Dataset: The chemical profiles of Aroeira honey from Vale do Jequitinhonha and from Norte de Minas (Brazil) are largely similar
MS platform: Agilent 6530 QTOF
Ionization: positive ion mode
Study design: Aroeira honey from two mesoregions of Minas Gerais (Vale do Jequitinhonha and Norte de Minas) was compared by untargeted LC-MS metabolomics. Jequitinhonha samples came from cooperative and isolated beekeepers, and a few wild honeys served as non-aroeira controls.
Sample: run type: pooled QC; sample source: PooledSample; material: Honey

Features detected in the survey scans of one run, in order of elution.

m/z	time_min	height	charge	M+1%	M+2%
213.042	11.50	1.1e3	-	-	-
163.073	11.50	2.2e3	-	-	-
198.125	11.50	1.6e3	-	-	-
114.090	11.50	1.4e3	-	-	-
128.949	11.50	1.4e3	-	-	-
375.132	11.50	1.1e3	-	-	-
129.100	11.51	1.8e3	-	-	-
308.090	11.51	1.6e3	-	-	-
310.106	11.51	1.1e3	-	-	-
261.041	11.51	1.1e3	-	-	-
273.096	11.51	1.0e3	-	-	-
150.122	11.52	1.4e3	-	-	-
207.029	11.52	1.0e3	-	-	-
172.037	11.53	2.1e3	-	-	-
136.073	11.53	1.8e3	-	-	-
109.074	11.53	1.8e3	-	-	-
293.126	11.53	1.7e3	-	-	-
263.153	11.53	1.7e3	-	-	-
288.192	11.53	1.2e3	-	-	-
150.126	11.54	1.5e3	-	-	-
149.094	11.54	1.4e3	-	-	-
317.154	11.54	1.3e3	-	-	-
265.019	11.54	1.2e3	-	-	-
392.187	11.54	1.2e3	-	-	-
295.113	11.54	1.1e3	-	-	-
253.135	11.54	1.0e3	-	-	-
331.103	11.55	3.6e3	1	22	-
247.129	11.55	1.6e3	-	-	-
410.175	11.55	1.4e3	-	-	-
377.146	11.55	1.1e3	-	-	-
446.795	11.55	1.1e3	-	-	-
384.202	11.56	3.1e3	2	37	-
171.146	11.56	2.3e3	-	-	-
489.232	11.56	1.4e3	-	-	-
411.164	11.56	1.3e3	-	-	-
153.134	11.56	1.3e3	-	-	-
436.179	11.56	1.2e3	-	-	-
223.095	11.56	1.1e3	-	-	-
195.097	11.56	1.0e3	-	-	-
296.127	11.56	2.9e3	-	-	-
213.077	11.56	2.5e3	-	-	-
135.078	11.56	2.5e3	-	-	-
153.088	11.56	2.4e3	-	-	-
282.108	11.56	2.1e3	-	-	-
389.109	11.56	2.0e3	-	-	-
336.114	11.56	1.6e3	-	-	-
303.143	11.56	1.6e3	-	-	-
297.131	11.56	1.3e3	-	-	-
411.175	11.56	1.1e3	-	-	-
745.417	11.56	1.1e3	-	-	-
193.069	11.57	4.8e3	1	22	-
603.267	11.57	4.7e3	1	24	-
431.135	11.57	4.2e3	1	32	-
240.136	11.57	2.5e3	-	-	-
609.259	11.57	2.3e3	-	-	-
309.088	11.57	1.8e3	-	-	-
419.157	11.57	1.7e3	-	-	-
443.158	11.57	1.5e3	-	-	-
453.114	11.57	1.5e3	-	-	-
513.138	11.57	1.5e3	-	-	-
268.064	11.57	1.5e3	-	-	-
477.161	11.57	1.5e3	-	-	-
263.121	11.57	1.4e3	-	-	-
647.228	11.57	1.4e3	-	-	-
367.129	11.57	1.3e3	-	-	-
339.133	11.57	1.3e3	-	-	-
109.064	11.57	1.2e3	-	-	-
475.094	11.57	1.2e3	-	-	-
345.153	11.57	1.1e3	-	-	-
133.005	11.57	1.0e3	-	-	-
421.168	11.58	4.7e3	1	36	-
625.247	11.58	4.6e3	1	34	-
255.056	11.58	4.1e3	-	-	-
387.189	11.58	3.6e3	-	-	-
329.169	11.58	3.6e3	-	-	-
171.097	11.58	2.9e3	-	-	-
407.122	11.58	2.4e3	-	-	-
149.080	11.58	1.9e3	-	-	-
459.127	11.58	1.9e3	-	-	-
505.209	11.58	1.7e3	1	44	-
465.145	11.58	1.3e3	-	-	-
409.170	11.58	1.3e3	-	-	-
611.255	11.58	1.3e3	-	-	-
469.083	11.58	1.1e3	-	-	-
371.096	11.58	1.1e3	-	-	-
259.124	11.58	1.1e3	-	-	-
313.170	11.58	1.1e3	-	-	-
143.104	11.58	1.0e3	-	-	-
249.039	11.59	3.2e3	-	-	-
325.034	11.59	2.6e3	-	-	-
395.200	11.59	2.5e3	1	42	-
157.120	11.59	2.3e3	-	-	-
153.020	11.59	2.0e3	-	-	-
279.085	11.59	1.7e3	-	-	-
481.109	11.59	1.2e3	-	-	-
253.106	11.59	1.2e3	-	-	-
231.049	11.59	1.1e3	-	-	-
252.106	11.60	1.8e3	-	-	-
641.333	11.60	1.8e3	-	-	-
361.114	11.60	1.7e3	-	-	-
295.147	11.60	1.6e3	-	-	-
245.031	11.60	1.4e3	-	-	-
281.132	11.60	1.2e3	-	-	-
330.124	11.60	1.1e3	-	-	-
321.125	11.60	1.1e3	-	-	-
254.099	11.60	1.1e3	-	-	-
122.125	11.61	1.4e3	-	-	-
195.065	11.61	1.3e3	-	-	-
270.114	11.61	1.1e3	-	-	-
229.139	11.61	2.6e3	-	-	-
123.114	11.61	1.4e3	-	-	-
478.168	11.61	1.4e3	-	-	-
332.161	11.61	1.3e3	-	-	-
236.161	11.61	1.2e3	-	-	-
170.993	11.61	1.0e3	-	-	-
257.125	11.62	2.8e3	-	-	-
393.296	11.62	2.1e3	-	-	-
137.058	11.62	1.6e3	-	-	-
352.097	11.62	1.4e3	-	-	-
277.097	11.62	1.2e3	-	-	-
165.086	11.62	1.0e3	-	-	-
263.125	11.63	1.8e3	-	-	-
190.084	11.63	1.5e3	-	-	-
271.112	11.63	1.4e3	-	-	-
281.094	11.63	1.2e3	-	-	-
163.113	11.63	1.2e3	-	-	-
110.065	11.63	1.1e3	-	-	-
467.179	11.63	1.1e3	-	-	-
133.061	11.63	1.0e3	-	-	-
322.106	11.64	1.2e3	-	-	-
126.965	11.64	1.1e3	-	-	-
223.128	11.65	3.3e3	-	-	-
363.107	11.65	1.0e3	-	-	-
153.130	11.65	1.0e3	-	-	-
269.096	11.66	1.6e3	-	-	-
412.173	11.66	1.4e3	-	-	-
111.089	11.66	1.3e3	-	-	-
227.123	11.66	3.7e3	-	-	-
191.104	11.66	2.1e3	-	-	-
224.139	11.66	2.0e3	-	-	-
181.052	11.66	1.9e3	-	-	-
237.102	11.66	1.7e3	-	-	-
385.146	11.66	1.3e3	-	-	-
349.179	11.66	1.0e3	-	-	-
261.101	11.67	3.4e3	1	25	-
108.078	11.67	3.2e3	-	-	-
337.115	11.67	2.8e3	-	-	-
191.101	11.67	1.9e3	-	-	-
217.080	11.67	1.8e3	-	-	-
537.251	11.68	4.8e3	-	-	-
102.126	11.68	2.4e3	-	-	-
273.171	11.68	1.7e3	-	-	-
257.132	11.68	1.4e3	-	-	-
116.928	11.68	1.2e3	-	-	-
315.110	11.68	1.0e3	-	-	-
195.089	11.69	2.1e3	-	-	-
446.169	11.69	1.4e3	-	-	-
213.075	11.69	1.3e3	-	-	-
162.111	11.69	1.3e3	-	-	-
406.214	11.70	3.2e3	2	46	-
318.123	11.70	2.0e3	-	-	-
353.098	11.70	1.7e3	-	-	-
331.171	11.70	1.5e3	-	-	-
280.152	11.70	1.4e3	-	-	-
265.098	11.70	1.4e3	-	-	-
414.192	11.70	1.3e3	-	-	-
186.146	11.70	1.1e3	-	-	-
405.169	11.70	1.1e3	-	-	-
373.182	11.71	2.7e3	1	29	-
118.917	11.71	2.6e3	-	-	-
243.118	11.71	2.4e3	-	-	-
479.185	11.71	1.5e3	-	-	-
241.121	11.71	1.4e3	-	-	-
286.143	11.71	1.4e3	-	-	-
243.031	11.72	1.7e3	-	-	-
313.156	11.72	1.3e3	-	-	-
283.093	11.72	1.1e3	-	-	-
287.141	11.72	1.1e3	-	-	-
410.149	11.72	3.1e3	-	-	-
445.795	11.72	2.7e3	-	-	-
395.206	11.72	1.5e3	-	-	-
289.122	11.72	1.2e3	-	-	-
295.144	11.72	1.2e3	-	-	-
317.128	11.72	1.1e3	-	-	-
198.125	11.73	1.8e3	-	-	-
217.098	11.73	1.6e3	-	-	-
450.211	11.73	1.4e3	-	-	-
265.023	11.73	1.4e3	-	-	-
170.994	11.73	1.0e3	-	-	-
130.063	11.74	2.8e3	-	-	-
247.129	11.74	2.0e3	-	-	-
158.058	11.74	1.4e3	-	-	-
163.120	11.74	1.1e3	-	-	-
243.154	11.75	1.9e3	-	-	-
303.144	11.75	1.4e3	-	-	-
179.068	11.76	1.4e3	-	-	-
323.137	11.76	1.1e3	-	-	-
116.068	11.76	1.0e3	-	-	-
344.146	11.77	2.5e3	-	-	-
311.109	11.77	1.6e3	-	-	-
